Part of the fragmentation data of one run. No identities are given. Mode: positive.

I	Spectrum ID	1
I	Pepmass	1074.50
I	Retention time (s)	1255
739.523 / 100; 740.525 / 60; 1059.674 / 57; 796.538 / 53; 573.352 / 49;
1055.593 / 47; 1065.562 / 41; 567.285 / 38; 1051.648 / 36; 1068.720 / 33

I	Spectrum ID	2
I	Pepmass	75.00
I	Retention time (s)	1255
59.050 / 100; 69.045 / 19; 53.003 / 16; 61.030 / 9; 60.048 / 7;
60.079 / 6; 70.067 / 5; 54.008 / 4; 53.041 / 3; 72.046 / 3

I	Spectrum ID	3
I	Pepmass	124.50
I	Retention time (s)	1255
118.084 / 100; 59.048 / 83; 58.065 / 51; 65.038 / 30; 121.028 / 25;
109.081 / 19; 122.097 / 17; 77.037 / 16; 59.071 / 15; 115.054 / 15

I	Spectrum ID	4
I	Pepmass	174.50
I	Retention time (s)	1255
158.153 / 100; 149.021 / 58; 135.116 / 20; 105.069 / 14; 158.095 / 13;
166.079 / 13; 135.043 / 13; 102.091 / 13; 81.067 / 12; 91.053 / 12

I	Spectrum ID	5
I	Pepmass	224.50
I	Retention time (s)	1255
205.160 / 100; 149.025 / 98; 93.070 / 35; 220.183 / 35; 159.068 / 24;
163.150 / 24; 95.085 / 24; 133.099 / 22; 177.057 / 21; 145.103 / 21

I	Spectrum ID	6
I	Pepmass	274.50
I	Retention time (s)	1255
149.025 / 100; 150.027 / 12; 254.250 / 8; 256.302 / 6; 205.086 / 5;
270.283 / 4; 121.029 / 4; 95.087 / 4; 57.071 / 3; 81.070 / 3

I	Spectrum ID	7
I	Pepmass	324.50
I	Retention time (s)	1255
304.301 / 100; 317.247 / 51; 151.098 / 46; 319.286 / 41; 317.116 / 41;
299.262 / 36; 281.251 / 35; 147.079 / 35; 315.253 / 34; 199.171 / 34

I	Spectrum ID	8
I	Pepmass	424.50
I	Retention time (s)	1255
413.307 / 100; 414.307 / 46; 387.311 / 37; 405.330 / 35; 415.292 / 35;
403.342 / 34; 359.293 / 31; 401.315 / 28; 377.305 / 27; 357.277 / 27

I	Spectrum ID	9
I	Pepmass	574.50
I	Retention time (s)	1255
571.344 / 100; 561.482 / 90; 557.375 / 90; 559.472 / 78; 551.348 / 59;
555.363 / 54; 279.231 / 53; 535.399 / 48; 550.626 / 43; 562.449 / 42

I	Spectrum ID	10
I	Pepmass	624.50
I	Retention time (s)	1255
619.482 / 100; 615.433 / 85; 617.449 / 68; 610.179 / 64; 620.466 / 63;
618.449 / 45; 611.180 / 44; 601.434 / 43; 605.407 / 42; 355.067 / 41

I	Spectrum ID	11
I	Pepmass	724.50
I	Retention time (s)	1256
701.555 / 100; 184.072 / 89; 702.559 / 73; 703.560 / 27; 680.439 / 12;
185.076 / 11; 704.564 / 7; 664.467 / 5; 681.444 / 5; 540.476 / 4

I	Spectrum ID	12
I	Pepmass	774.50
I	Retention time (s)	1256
758.566 / 100; 759.572 / 61; 760.578 / 47; 184.072 / 40; 761.585 / 18;
185.076 / 7; 737.446 / 7; 762.589 / 6; 766.571 / 6; 768.583 / 6

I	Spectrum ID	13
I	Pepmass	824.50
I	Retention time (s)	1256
810.597 / 100; 808.582 / 96; 822.539 / 88; 184.072 / 63; 811.600 / 61;
820.525 / 56; 809.589 / 54; 806.562 / 45; 821.528 / 32; 812.557 / 31

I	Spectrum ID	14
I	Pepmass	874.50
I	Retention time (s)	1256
855.552 / 100; 856.542 / 97; 739.515 / 62; 857.546 / 53; 854.479 / 44;
863.569 / 40; 860.543 / 39; 872.541 / 39; 796.526 / 36; 740.515 / 33

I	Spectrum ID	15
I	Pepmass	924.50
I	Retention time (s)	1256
627.534 / 100; 903.500 / 94; 796.533 / 78; 909.556 / 75; 739.523 / 68;
902.570 / 67; 903.660 / 56; 906.570 / 51; 922.017 / 50; 915.382 / 43

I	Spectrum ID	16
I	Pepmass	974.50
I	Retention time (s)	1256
527.305 / 100; 739.520 / 89; 489.358 / 59; 969.610 / 54; 505.336 / 50;
529.331 / 49; 972.613 / 47; 956.659 / 45; 964.678 / 42; 965.659 / 41

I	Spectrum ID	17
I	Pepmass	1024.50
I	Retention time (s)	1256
543.280 / 100; 547.340 / 96; 796.527 / 74; 739.525 / 71; 529.305 / 59;
545.325 / 50; 1018.619 / 48; 527.314 / 48; 567.292 / 46; 740.522 / 45

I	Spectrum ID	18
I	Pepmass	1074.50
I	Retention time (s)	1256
739.507 / 100; 1058.541 / 54; 1070.516 / 53; 1051.705 / 53; 1071.618 / 52;
1063.629 / 46; 1056.690 / 44; 543.280 / 44; 1072.559 / 43; 1057.619 / 43

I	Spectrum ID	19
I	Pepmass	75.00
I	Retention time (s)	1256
59.049 / 100; 53.001 / 25; 61.028 / 12; 69.042 / 8; 51.021 / 8;
65.036 / 5; 60.049 / 4; 72.043 / 4; 57.056 / 3; 70.064 / 3

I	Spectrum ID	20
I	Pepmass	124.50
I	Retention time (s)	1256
59.048 / 100; 118.084 / 85; 65.037 / 65; 72.080 / 42; 121.026 / 37;
58.065 / 28; 77.037 / 25; 73.064 / 24; 59.071 / 21; 107.071 / 21

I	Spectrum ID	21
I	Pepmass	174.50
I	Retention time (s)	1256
158.156 / 100; 149.025 / 51; 170.095 / 18; 135.108 / 16; 121.029 / 14;
135.044 / 13; 159.160 / 13; 107.052 / 13; 105.071 / 13; 102.092 / 12

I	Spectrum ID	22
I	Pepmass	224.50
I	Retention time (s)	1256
149.025 / 100; 205.159 / 90; 163.149 / 31; 93.070 / 30; 220.182 / 24;
217.111 / 24; 177.060 / 22; 81.070 / 20; 107.087 / 19; 219.173 / 19

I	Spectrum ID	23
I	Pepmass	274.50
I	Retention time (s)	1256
149.024 / 100; 150.028 / 17; 254.249 / 8; 205.083 / 8; 256.299 / 7;
270.281 / 5; 251.199 / 3; 263.239 / 3; 95.086 / 3; 57.070 / 3

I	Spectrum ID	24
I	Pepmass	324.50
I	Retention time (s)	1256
304.299 / 100; 320.290 / 49; 319.285 / 48; 299.258 / 46; 317.253 / 46;
285.239 / 39; 310.222 / 39; 57.070 / 38; 263.233 / 37; 147.077 / 36

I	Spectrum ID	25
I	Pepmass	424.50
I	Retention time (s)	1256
413.305 / 100; 414.307 / 43; 387.313 / 43; 415.294 / 34; 359.293 / 27;
377.306 / 27; 405.324 / 26; 375.287 / 26; 357.277 / 26; 313.271 / 22

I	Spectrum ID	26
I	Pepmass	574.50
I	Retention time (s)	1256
571.337 / 100; 557.370 / 98; 559.464 / 87; 279.232 / 68; 555.359 / 57;
561.479 / 57; 535.400 / 53; 551.369 / 52; 550.627 / 49; 572.340 / 45

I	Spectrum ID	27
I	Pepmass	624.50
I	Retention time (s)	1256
619.482 / 100; 617.454 / 88; 610.183 / 80; 615.438 / 78; 620.483 / 63;
355.068 / 62; 611.187 / 59; 601.434 / 49; 609.457 / 42; 616.438 / 41

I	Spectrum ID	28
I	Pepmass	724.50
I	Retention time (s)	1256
701.558 / 100; 184.073 / 81; 702.562 / 71; 703.565 / 24; 680.443 / 17;
185.076 / 11; 681.445 / 8; 704.564 / 7; 664.469 / 7; 713.490 / 5

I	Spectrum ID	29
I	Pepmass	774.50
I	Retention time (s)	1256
758.567 / 100; 759.572 / 63; 760.580 / 47; 184.072 / 40; 761.584 / 20;
185.076 / 7; 767.491 / 6; 737.454 / 6; 768.587 / 6; 762.585 / 5

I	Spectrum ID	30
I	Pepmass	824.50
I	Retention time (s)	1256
810.595 / 100; 808.584 / 97; 822.537 / 90; 820.524 / 62; 811.602 / 58;
184.071 / 58; 809.586 / 54; 806.560 / 43; 821.526 / 38; 807.562 / 31

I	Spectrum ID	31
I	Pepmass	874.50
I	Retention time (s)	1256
855.544 / 100; 856.552 / 61; 857.546 / 39; 850.596 / 33; 860.589 / 32;
739.523 / 31; 866.538 / 30; 866.372 / 26; 796.544 / 26; 869.546 / 25

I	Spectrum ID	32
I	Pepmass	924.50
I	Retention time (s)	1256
627.538 / 100; 503.313 / 65; 505.328 / 60; 796.534 / 52; 901.553 / 49;
527.325 / 49; 628.543 / 47; 739.516 / 45; 904.505 / 44; 906.524 / 41

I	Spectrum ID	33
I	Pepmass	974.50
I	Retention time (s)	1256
505.328 / 100; 525.350 / 68; 964.698 / 65; 547.346 / 58; 509.389 / 58;
531.350 / 51; 491.335 / 44; 503.318 / 44; 527.321 / 43; 529.321 / 39

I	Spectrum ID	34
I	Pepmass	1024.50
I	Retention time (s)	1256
739.511 / 100; 1009.547 / 81; 1015.636 / 75; 547.332 / 73; 1011.627 / 72;
1020.511 / 69; 1014.695 / 60; 543.275 / 49; 1016.664 / 48; 1012.643 / 45

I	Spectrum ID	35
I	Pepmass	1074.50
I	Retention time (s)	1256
739.508 / 100; 1059.677 / 74; 1053.510 / 74; 796.515 / 73; 1061.649 / 69;
1071.685 / 67; 1062.632 / 67; 1064.604 / 60; 591.325 / 57; 1057.669 / 55

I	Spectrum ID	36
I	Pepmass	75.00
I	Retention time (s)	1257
59.048 / 100; 53.001 / 16; 69.043 / 13; 61.028 / 11; 60.051 / 7;
53.038 / 5; 70.063 / 4; 65.039 / 3; 67.050 / 2; 55.054 / 2

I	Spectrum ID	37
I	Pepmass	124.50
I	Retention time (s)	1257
118.086 / 100; 59.049 / 91; 77.039 / 29; 65.040 / 26; 59.072 / 26;
121.028 / 24; 73.064 / 23; 58.067 / 18; 72.082 / 17; 91.050 / 16

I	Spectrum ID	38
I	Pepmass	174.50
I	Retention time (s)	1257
158.155 / 100; 149.024 / 41; 102.093 / 21; 172.113 / 16; 135.045 / 15;
156.084 / 14; 158.098 / 12; 57.070 / 12; 73.066 / 12; 93.067 / 12

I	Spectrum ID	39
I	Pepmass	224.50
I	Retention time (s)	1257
205.158 / 100; 149.023 / 98; 207.174 / 24; 159.066 / 23; 220.180 / 23;
206.165 / 22; 177.056 / 20; 175.149 / 19; 217.110 / 19; 163.147 / 18

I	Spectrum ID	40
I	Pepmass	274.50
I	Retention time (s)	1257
149.022 / 100; 150.026 / 11; 254.247 / 7; 205.085 / 6; 256.300 / 5;
57.069 / 4; 270.281 / 4; 121.028 / 3; 95.084 / 3; 263.241 / 2

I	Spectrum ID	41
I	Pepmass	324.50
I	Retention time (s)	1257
304.298 / 100; 253.212 / 97; 319.278 / 86; 285.242 / 79; 318.250 / 71;
151.099 / 69; 133.091 / 60; 309.251 / 56; 317.109 / 55; 299.255 / 54

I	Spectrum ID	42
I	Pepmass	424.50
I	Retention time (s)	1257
413.306 / 100; 414.307 / 49; 387.313 / 43; 415.303 / 31; 405.325 / 24;
377.304 / 22; 313.274 / 21; 403.339 / 20; 401.321 / 20; 389.322 / 19

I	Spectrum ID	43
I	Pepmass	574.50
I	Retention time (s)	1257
559.466 / 100; 571.335 / 94; 557.368 / 87; 561.484 / 67; 551.359 / 61;
555.358 / 59; 563.318 / 57; 279.231 / 55; 558.374 / 45; 563.423 / 42

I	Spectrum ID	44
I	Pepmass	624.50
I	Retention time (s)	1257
619.485 / 100; 617.459 / 84; 610.188 / 80; 615.440 / 67; 611.183 / 56;
355.070 / 53; 609.462 / 48; 620.478 / 45; 616.445 / 44; 605.415 / 44

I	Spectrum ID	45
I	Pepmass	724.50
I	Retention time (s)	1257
701.558 / 100; 184.072 / 80; 702.561 / 73; 703.563 / 26; 680.437 / 14;
185.075 / 12; 681.444 / 7; 704.568 / 6; 664.464 / 5; 711.482 / 5

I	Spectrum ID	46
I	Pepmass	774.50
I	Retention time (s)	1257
758.566 / 100; 759.570 / 61; 760.579 / 44; 184.071 / 38; 761.583 / 19;
737.450 / 8; 185.075 / 8; 768.591 / 6; 762.583 / 6; 766.569 / 5

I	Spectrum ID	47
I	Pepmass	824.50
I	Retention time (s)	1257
810.609 / 100; 808.585 / 88; 822.545 / 83; 184.073 / 60; 811.611 / 60;
809.595 / 54; 820.525 / 44; 812.576 / 43; 806.562 / 43; 807.572 / 31

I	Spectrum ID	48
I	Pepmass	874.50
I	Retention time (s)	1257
855.548 / 100; 859.537 / 64; 739.513 / 59; 856.552 / 53; 857.561 / 43;
858.594 / 37; 864.527 / 34; 796.517 / 33; 866.529 / 32; 599.501 / 30

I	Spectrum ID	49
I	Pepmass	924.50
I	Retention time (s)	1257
921.628 / 100; 627.537 / 90; 922.566 / 75; 739.521 / 62; 912.496 / 56;
628.533 / 55; 529.279 / 51; 905.523 / 49; 907.428 / 48; 921.989 / 47

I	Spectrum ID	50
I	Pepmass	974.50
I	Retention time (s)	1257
964.721 / 100; 966.698 / 94; 963.521 / 86; 970.569 / 72; 954.182 / 63;
965.687 / 60; 527.319 / 56; 951.608 / 55; 971.516 / 52; 959.605 / 52

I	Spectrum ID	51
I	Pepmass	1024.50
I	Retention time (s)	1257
739.516 / 100; 547.342 / 81; 1011.669 / 53; 1020.745 / 50; 525.336 / 50;
563.308 / 49; 551.318 / 47; 796.528 / 45; 1021.566 / 45; 543.296 / 44

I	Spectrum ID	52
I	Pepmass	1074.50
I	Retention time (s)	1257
1058.534 / 100; 739.522 / 88; 1055.704 / 70; 1067.633 / 55; 591.343 / 55;
1063.646 / 55; 1070.709 / 49; 1056.743 / 47; 627.414 / 46; 723.575 / 46

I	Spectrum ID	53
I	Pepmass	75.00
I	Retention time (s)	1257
59.050 / 100; 53.003 / 15; 69.046 / 14; 61.038 / 13; 60.052 / 8;
55.054 / 4; 70.067 / 3; 62.033 / 3; 53.040 / 3; 51.024 / 3

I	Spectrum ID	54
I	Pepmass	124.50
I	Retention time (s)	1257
118.086 / 100; 59.049 / 96; 58.066 / 89; 65.040 / 45; 121.030 / 41;
122.096 / 32; 73.064 / 28; 72.081 / 20; 59.072 / 19; 77.038 / 18

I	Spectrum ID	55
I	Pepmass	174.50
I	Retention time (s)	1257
158.156 / 100; 149.025 / 41; 159.158 / 19; 102.092 / 16; 158.100 / 15;
57.071 / 13; 135.045 / 12; 170.096 / 12; 135.114 / 12; 93.065 / 11

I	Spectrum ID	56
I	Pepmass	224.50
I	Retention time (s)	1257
205.158 / 100; 149.022 / 95; 220.180 / 37; 219.173 / 36; 133.100 / 25;
217.107 / 22; 135.116 / 21; 93.069 / 21; 206.156 / 20; 105.068 / 19

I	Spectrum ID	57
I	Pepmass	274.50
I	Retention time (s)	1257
149.023 / 100; 150.027 / 15; 256.299 / 7; 205.087 / 7; 254.247 / 7;
270.282 / 5; 57.069 / 4; 81.068 / 3; 121.029 / 3; 201.049 / 3

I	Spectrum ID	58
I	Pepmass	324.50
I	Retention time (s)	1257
304.298 / 100; 319.270 / 89; 253.217 / 72; 151.099 / 66; 147.079 / 65;
317.251 / 46; 317.124 / 46; 285.244 / 43; 57.068 / 41; 309.215 / 39

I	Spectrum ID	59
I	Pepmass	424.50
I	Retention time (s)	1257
413.305 / 100; 414.307 / 50; 387.312 / 45; 415.306 / 41; 313.272 / 23;
405.326 / 23; 377.304 / 22; 359.292 / 21; 277.215 / 16; 403.331 / 16

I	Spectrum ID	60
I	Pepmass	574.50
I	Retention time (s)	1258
557.369 / 100; 559.472 / 97; 561.484 / 94; 571.339 / 80; 279.234 / 57;
551.361 / 52; 558.375 / 50; 563.316 / 48; 562.414 / 46; 555.357 / 46

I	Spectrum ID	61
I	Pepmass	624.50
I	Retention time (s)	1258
619.484 / 100; 610.187 / 73; 617.451 / 72; 615.443 / 66; 611.189 / 57;
605.410 / 54; 355.071 / 53; 607.446 / 48; 603.434 / 47; 609.451 / 38

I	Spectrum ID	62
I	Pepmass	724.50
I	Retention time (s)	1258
701.560 / 100; 184.073 / 88; 702.562 / 73; 703.570 / 26; 680.444 / 13;
185.076 / 13; 704.569 / 7; 681.442 / 5; 664.467 / 4; 540.476 / 3

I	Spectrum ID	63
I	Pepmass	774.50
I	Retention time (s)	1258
758.574 / 100; 759.576 / 60; 760.584 / 43; 184.074 / 34; 761.590 / 17;
767.493 / 8; 768.591 / 8; 185.077 / 7; 766.581 / 6; 737.456 / 6

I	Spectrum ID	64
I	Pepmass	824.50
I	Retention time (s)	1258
808.589 / 100; 810.603 / 94; 822.546 / 86; 184.075 / 59; 811.626 / 59;
809.595 / 53; 806.563 / 45; 820.530 / 44; 821.537 / 29; 807.574 / 26

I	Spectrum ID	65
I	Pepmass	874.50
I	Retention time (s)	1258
796.531 / 100; 856.550 / 99; 855.554 / 98; 739.532 / 78; 740.511 / 71;
872.557 / 62; 599.492 / 56; 797.521 / 55; 857.513 / 55; 858.567 / 53

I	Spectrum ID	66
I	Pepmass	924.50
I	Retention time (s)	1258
627.540 / 100; 796.526 / 94; 739.516 / 75; 628.539 / 67; 909.538 / 63;
921.632 / 61; 907.523 / 61; 906.644 / 55; 505.331 / 51; 919.041 / 50

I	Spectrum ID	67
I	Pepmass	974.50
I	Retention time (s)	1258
972.671 / 100; 964.719 / 96; 965.709 / 70; 968.442 / 59; 971.563 / 59;
529.299 / 58; 527.309 / 57; 967.691 / 56; 563.318 / 56; 739.526 / 55

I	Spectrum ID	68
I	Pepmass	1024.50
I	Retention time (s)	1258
739.509 / 100; 1005.610 / 89; 1010.635 / 68; 1011.704 / 68; 569.309 / 59;
1021.611 / 58; 547.335 / 56; 548.344 / 55; 740.519 / 54; 1007.657 / 50

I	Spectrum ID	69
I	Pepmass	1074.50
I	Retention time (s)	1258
739.531 / 100; 1056.713 / 64; 1057.627 / 50; 1053.599 / 47; 1070.640 / 45;
1055.700 / 44; 1065.432 / 42; 1066.672 / 39; 1061.726 / 36; 740.541 / 34

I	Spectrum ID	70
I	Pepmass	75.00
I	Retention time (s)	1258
59.049 / 100; 69.045 / 19; 53.002 / 15; 61.029 / 13; 60.053 / 11;
58.030 / 4; 65.040 / 4; 70.065 / 3; 55.054 / 3; 58.874 / 3

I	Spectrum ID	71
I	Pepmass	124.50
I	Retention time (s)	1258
118.086 / 100; 59.049 / 90; 65.040 / 50; 58.066 / 48; 121.030 / 27;
109.011 / 23; 77.039 / 22; 59.073 / 18; 107.079 / 16; 73.066 / 16

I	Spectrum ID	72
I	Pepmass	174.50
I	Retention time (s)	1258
158.154 / 100; 149.023 / 42; 170.100 / 23; 159.158 / 18; 102.093 / 12;
135.045 / 11; 57.069 / 10; 121.028 / 10; 163.038 / 10; 93.067 / 9

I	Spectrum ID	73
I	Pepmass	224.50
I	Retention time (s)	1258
149.023 / 100; 205.156 / 82; 219.174 / 33; 220.181 / 31; 159.064 / 27;
214.088 / 26; 206.161 / 24; 207.176 / 24; 217.101 / 24; 93.069 / 23

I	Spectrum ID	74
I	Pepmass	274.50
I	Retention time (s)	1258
149.023 / 100; 150.027 / 13; 256.301 / 8; 254.249 / 8; 205.088 / 6;
270.282 / 5; 57.069 / 4; 95.085 / 4; 81.069 / 3; 121.028 / 3

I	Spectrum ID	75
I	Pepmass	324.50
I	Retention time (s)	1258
304.304 / 100; 253.219 / 57; 319.285 / 52; 263.243 / 46; 314.258 / 39;
317.119 / 39; 151.097 / 38; 147.082 / 35; 277.218 / 31; 311.249 / 30

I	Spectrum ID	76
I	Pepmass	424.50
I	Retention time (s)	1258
413.307 / 100; 414.309 / 50; 387.311 / 39; 415.302 / 27; 377.305 / 23;
405.324 / 22; 313.273 / 19; 277.217 / 15; 357.279 / 15; 421.342 / 14

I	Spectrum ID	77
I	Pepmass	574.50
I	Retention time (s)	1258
557.378 / 100; 559.474 / 80; 571.341 / 68; 279.235 / 48; 561.489 / 47;
563.316 / 45; 562.421 / 43; 535.403 / 39; 555.356 / 38; 558.379 / 37

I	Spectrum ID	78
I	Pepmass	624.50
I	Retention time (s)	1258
619.476 / 100; 615.435 / 83; 617.444 / 74; 610.180 / 62; 611.181 / 51;
609.446 / 48; 355.066 / 44; 612.171 / 41; 620.488 / 40; 617.366 / 40

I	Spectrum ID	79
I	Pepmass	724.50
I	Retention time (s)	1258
701.559 / 100; 184.073 / 82; 702.562 / 75; 703.564 / 26; 185.077 / 14;
680.446 / 13; 704.560 / 7; 681.447 / 6; 664.468 / 5; 665.473 / 4

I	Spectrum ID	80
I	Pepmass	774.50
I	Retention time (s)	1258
758.573 / 100; 759.577 / 61; 760.586 / 48; 184.074 / 37; 761.592 / 18;
767.497 / 8; 185.077 / 7; 766.577 / 7; 737.460 / 7; 768.595 / 6

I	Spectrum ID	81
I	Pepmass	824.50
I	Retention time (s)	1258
822.542 / 100; 808.582 / 99; 810.597 / 92; 809.585 / 61; 820.528 / 59;
184.074 / 59; 811.609 / 49; 806.555 / 41; 821.533 / 33; 804.538 / 29

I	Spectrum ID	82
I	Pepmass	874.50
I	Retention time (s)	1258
739.513 / 100; 856.558 / 100; 855.539 / 96; 850.582 / 81; 854.499 / 71;
859.551 / 61; 857.570 / 56; 796.530 / 53; 599.507 / 44; 740.505 / 41

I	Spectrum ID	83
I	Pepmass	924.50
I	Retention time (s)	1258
627.533 / 100; 921.499 / 72; 796.531 / 67; 900.575 / 64; 906.247 / 59;
798.538 / 59; 909.553 / 52; 739.509 / 50; 489.339 / 48; 914.447 / 45

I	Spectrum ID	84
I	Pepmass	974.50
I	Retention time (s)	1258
525.351 / 100; 543.288 / 88; 506.323 / 79; 739.518 / 78; 529.320 / 67;
547.352 / 67; 509.386 / 66; 551.307 / 63; 962.367 / 60; 503.323 / 59

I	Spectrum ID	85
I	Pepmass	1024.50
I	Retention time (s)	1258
739.519 / 100; 547.336 / 71; 1009.687 / 38; 740.527 / 38; 1016.682 / 35;
561.293 / 33; 797.554 / 32; 1022.691 / 29; 1001.703 / 29; 1006.435 / 29

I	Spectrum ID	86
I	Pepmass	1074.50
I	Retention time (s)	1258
739.519 / 100; 796.511 / 83; 1070.328 / 72; 1054.681 / 67; 1063.634 / 67;
1067.678 / 65; 740.517 / 64; 1053.696 / 60; 1072.580 / 58; 1054.869 / 55

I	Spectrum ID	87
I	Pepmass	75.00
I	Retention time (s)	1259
59.049 / 100; 61.030 / 13; 69.044 / 13; 53.002 / 12; 60.049 / 11;
51.023 / 4; 55.055 / 4; 53.037 / 3; 72.079 / 3; 58.865 / 3

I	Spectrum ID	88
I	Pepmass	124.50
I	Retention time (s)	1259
59.048 / 100; 118.085 / 93; 65.037 / 60; 58.065 / 56; 121.028 / 37;
73.064 / 31; 59.072 / 24; 61.027 / 23; 91.052 / 22; 77.037 / 20

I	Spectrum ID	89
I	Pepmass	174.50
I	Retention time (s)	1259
158.153 / 100; 149.022 / 53; 163.039 / 16; 170.097 / 13; 135.100 / 12;
102.090 / 11; 158.096 / 11; 159.156 / 10; 131.078 / 10; 135.043 / 10

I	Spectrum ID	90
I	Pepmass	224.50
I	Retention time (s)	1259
149.022 / 100; 205.157 / 86; 219.170 / 31; 220.182 / 27; 217.107 / 25;
159.064 / 24; 93.067 / 23; 163.146 / 22; 67.053 / 19; 177.054 / 19

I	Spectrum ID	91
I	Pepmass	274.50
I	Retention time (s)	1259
149.024 / 100; 150.027 / 13; 205.088 / 7; 270.278 / 6; 256.299 / 6;
254.249 / 4; 121.030 / 3; 263.240 / 3; 57.070 / 3; 95.086 / 2

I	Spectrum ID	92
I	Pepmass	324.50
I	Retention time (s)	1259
304.301 / 100; 319.282 / 79; 321.239 / 75; 147.080 / 67; 263.238 / 66;
299.255 / 63; 307.240 / 58; 253.220 / 57; 295.269 / 53; 317.114 / 52

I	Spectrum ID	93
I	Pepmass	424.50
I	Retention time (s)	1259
413.306 / 100; 414.306 / 60; 387.315 / 42; 415.307 / 30; 405.332 / 28;
313.273 / 24; 403.334 / 22; 421.336 / 20; 377.314 / 19; 419.315 / 18

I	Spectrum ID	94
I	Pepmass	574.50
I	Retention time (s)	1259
557.375 / 100; 559.470 / 91; 571.343 / 64; 562.420 / 63; 561.487 / 63;
279.234 / 53; 558.376 / 49; 551.373 / 49; 550.629 / 47; 563.316 / 46

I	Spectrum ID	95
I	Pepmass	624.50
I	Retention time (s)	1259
615.442 / 100; 619.479 / 99; 610.183 / 78; 355.069 / 63; 617.453 / 63;
611.183 / 54; 607.434 / 53; 609.452 / 49; 612.180 / 43; 620.485 / 41

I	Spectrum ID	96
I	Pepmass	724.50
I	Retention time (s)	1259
701.558 / 100; 184.072 / 79; 702.561 / 69; 703.563 / 28; 185.076 / 12;
680.448 / 12; 704.564 / 7; 664.475 / 6; 681.447 / 4; 540.476 / 4

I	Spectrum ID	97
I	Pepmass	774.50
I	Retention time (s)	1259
758.571 / 100; 759.576 / 63; 760.585 / 49; 184.074 / 38; 761.593 / 22;
767.499 / 10; 737.456 / 7; 185.077 / 7; 768.587 / 7; 762.593 / 5

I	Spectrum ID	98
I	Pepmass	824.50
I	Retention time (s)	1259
810.600 / 100; 808.584 / 94; 822.546 / 80; 811.613 / 75; 184.074 / 63;
809.588 / 58; 820.530 / 51; 812.599 / 40; 806.566 / 38; 821.538 / 35

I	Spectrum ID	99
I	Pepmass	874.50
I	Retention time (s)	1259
856.561 / 100; 855.526 / 70; 857.557 / 65; 739.511 / 56; 870.491 / 50;
854.481 / 46; 796.517 / 45; 855.468 / 37; 860.514 / 34; 865.522 / 32

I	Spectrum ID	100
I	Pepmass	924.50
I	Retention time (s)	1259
627.527 / 100; 796.516 / 72; 914.567 / 72; 739.504 / 71; 900.589 / 57;
487.356 / 56; 904.573 / 55; 909.559 / 54; 903.555 / 54; 798.526 / 50

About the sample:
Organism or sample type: Homo sapiens
Acquired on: TripleTOF 5600+
Run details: clinical group: NASH without carcinoma; material: serum; method: SWATH positive mode
Study: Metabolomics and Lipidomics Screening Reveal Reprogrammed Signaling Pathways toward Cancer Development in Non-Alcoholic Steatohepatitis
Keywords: NASH, HCC, Cancer, Metabolomics
